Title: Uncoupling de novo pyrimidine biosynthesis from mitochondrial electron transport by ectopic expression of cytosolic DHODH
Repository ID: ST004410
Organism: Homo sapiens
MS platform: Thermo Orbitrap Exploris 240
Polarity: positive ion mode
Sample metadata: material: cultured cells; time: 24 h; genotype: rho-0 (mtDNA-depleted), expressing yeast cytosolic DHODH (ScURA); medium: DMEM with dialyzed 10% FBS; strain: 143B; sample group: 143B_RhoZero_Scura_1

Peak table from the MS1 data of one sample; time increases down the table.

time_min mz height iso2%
16.61 257.153 1.2e5 -
16.63 104.071 8.6e5 -
16.63 284.197 6.8e5 -
16.64 239.967 8.5e4 -
16.66 528.899 7.1e5 5
16.66 726.846 2.7e5 -
16.66 552.857 1.2e5 -
16.66 213.095 9.5e4 -
16.66 222.029 6.9e4 -
16.67 214.091 5.9e5 -
16.67 354.940 1.0e5 -
16.67 212.089 9.8e4 -
16.67 176.966 7.9e4 -
16.69 257.978 1.7e5 -
16.69 314.944 6.7e4 -
16.70 196.080 1.0e5 -
16.72 259.966 1.2e5 -
16.73 574.839 1.1e5 -
16.73 176.967 8.8e4 -
16.73 273.955 8.7e4 -
16.75 704.863 2.0e5 -
16.75 308.091 7.9e4 -
16.75 585.817 7.8e4 -
16.77 299.258 1.2e5 -
16.77 285.200 1.1e5 -
16.78 572.851 8.9e4 -
16.80 396.887 1.2e5 -
16.80 376.893 9.3e4 -
16.81 412.864 9.5e4 -
16.81 416.873 6.6e4 -
16.83 239.139 1.1e6 -
16.83 213.098 9.4e5 -
16.83 190.107 4.9e5 -
16.84 393.920 1.2e5 -
16.84 290.944 9.6e4 -
16.84 353.939 9.4e4 -
16.84 390.882 7.2e4 -
16.86 392.915 9.2e4 -
16.89 123.040 1.1e5 -
16.89 177.975 1.1e5 -
16.89 584.819 8.3e4 -
16.91 150.112 1.4e5 -
16.91 212.090 1.1e5 -
16.91 378.285 8.2e4 -
16.91 274.915 6.5e4 -
16.92 255.945 1.8e5 -
16.92 298.186 9.5e4 -
16.94 409.853 1.1e5 -
16.95 273.918 9.6e4 -
16.97 408.855 9.5e4 -
16.97 566.845 9.1e4 -
16.97 606.801 8.1e4 -
16.98 178.107 2.4e5 -
16.98 398.875 1.4e5 -
17.00 151.097 5.2e5 -
17.00 214.099 1.1e5 -
17.00 397.993 8.2e4 -
17.00 282.155 6.9e4 -
17.02 104.071 8.9e5 -
17.05 255.232 8.9e4 -
17.08 588.827 8.3e4 -
17.11 240.143 1.3e5 -
17.11 430.837 1.0e5 -
17.11 431.909 6.8e4 -
17.14 166.107 1.1e5 -
17.14 277.927 9.0e4 -
17.16 157.988 1.0e5 -
17.17 139.018 8.1e4 -
17.20 195.088 1.7e5 -
17.22 239.139 1.0e6 -
17.22 97.991 1.4e5 -
17.25 212.089 8.8e4 -
17.28 428.276 1.1e5 -
17.28 106.086 7.8e4 -
17.30 115.964 1.1e5 -
17.30 212.102 7.3e4 -
17.31 257.948 1.2e5 -
17.33 420.857 1.1e5 -
17.33 280.914 8.1e4 -
17.38 240.143 1.2e5 -
17.38 239.201 6.7e4 -
17.39 220.935 1.1e6 -
17.39 100.039 1.1e5 -
17.44 258.891 1.5e5 -
17.45 294.866 7.8e4 -
17.49 234.918 2.1e5 -
17.49 234.185 1.5e5 -
17.49 335.279 1.0e5 -
17.49 316.188 1.0e5 -
17.49 158.986 8.5e4 -
17.49 168.069 6.4e4 -
17.50 161.096 1.2e5 -
17.52 293.222 8.4e4 -
17.52 243.207 6.9e4 -
17.55 220.935 1.2e6 -
17.55 217.107 9.2e4 -
17.55 290.269 7.6e4 -
17.58 220.133 3.2e5 -
17.59 327.008 4.0e5 90
17.59 276.931 6.5e4 -
17.61 223.181 1.9e5 -
17.61 304.248 1.3e5 -
17.61 240.144 1.3e5 -
17.61 253.191 8.1e4 -
17.61 288.253 7.2e4 -
17.61 374.063 6.3e4 -
17.63 247.227 2.3e5 -
17.63 331.002 1.2e5 -
17.63 237.196 1.1e5 -
17.64 199.169 1.8e5 -
17.64 287.222 7.5e4 -
17.64 372.066 6.9e4 -
17.66 197.129 1.5e5 -
17.66 410.041 1.4e5 -
17.66 238.180 1.3e5 -
17.67 316.285 1.3e5 -
17.69 259.190 7.7e4 -
17.70 228.196 3.4e5 -
17.70 87.092 1.6e5 -
17.70 236.201 8.3e4 -
17.70 112.087 7.5e4 -
17.70 264.253 7.4e4 -
17.70 244.227 6.3e4 -
17.72 149.023 2.0e5 -
17.72 235.181 7.4e4 -
17.72 205.086 6.8e4 -
17.74 324.217 2.1e5 -
17.74 388.227 1.5e5 -
17.74 232.181 1.2e5 -
17.74 278.211 7.6e4 -
17.75 279.159 7.1e5 -
17.75 275.176 2.8e5 -
17.75 209.154 1.1e5 -
17.78 194.085 1.1e6 -
17.78 181.134 1.1e5 -
17.78 258.243 1.1e5 -
17.78 462.845 1.0e5 -
17.80 225.196 2.5e5 -
17.80 182.118 8.4e4 -
17.80 245.201 6.7e4 -
17.80 254.248 6.6e4 -
17.81 60.056 3.5e5 -
17.83 220.935 1.1e6 -
17.83 272.258 2.2e5 -
17.85 231.186 1.3e5 -
17.85 247.181 7.9e4 -
17.88 391.284 1.1e5 -
17.89 371.316 1.5e5 -
17.91 220.170 7.7e4 -
17.91 431.385 6.6e4 -
17.91 464.374 6.6e4 -
17.96 419.316 1.2e5 -
17.97 454.005 6.7e4 -
18.03 146.165 6.0e5 -
18.03 383.400 1.2e5 -
18.05 264.899 2.6e5 -
18.07 338.342 5.3e5 -
18.07 708.512 1.3e5 -
18.07 663.454 9.5e4 -
18.08 194.085 8.6e5 -
18.08 432.023 8.9e4 -
18.10 681.484 8.7e4 -
18.13 310.192 1.6e5 -
18.13 111.092 1.5e5 -
18.13 240.143 1.1e5 -
18.14 156.991 2.3e5 -
18.14 680.481 1.7e5 -
18.21 72.081 2.9e5 -
18.22 684.203 6.3e4 -
18.24 171.149 5.4e5 -
18.24 286.881 9.0e4 -
18.29 194.085 7.3e5 -
18.29 340.894 8.6e4 -
18.32 113.107 4.5e5 -
18.38 194.085 6.8e5 -
18.44 158.165 1.1e5 -
18.54 202.922 6.7e4 -
18.56 128.954 5.0e5 -
18.62 240.144 9.9e4 -
18.65 115.123 3.4e5 -
18.65 186.912 7.1e4 -
18.70 128.954 5.2e5 -
18.71 274.910 1.1e5 -
18.80 168.946 1.4e5 -
18.80 240.143 9.6e4 -
18.89 171.113 9.3e5 -
18.89 315.301 2.8e5 -
18.97 184.181 1.6e5 -
19.02 128.954 5.2e5 -
19.02 234.918 2.1e5 -
19.08 171.149 5.1e5 -
19.12 194.085 5.2e5 -
19.18 171.149 5.0e5 -
19.23 128.954 4.9e5 -
19.33 194.085 4.6e5 -
19.41 128.954 4.7e5 -
19.47 171.149 5.2e5 -
19.47 212.212 1.4e5 -
19.55 171.113 6.8e5 -
19.62 194.085 4.7e5 -
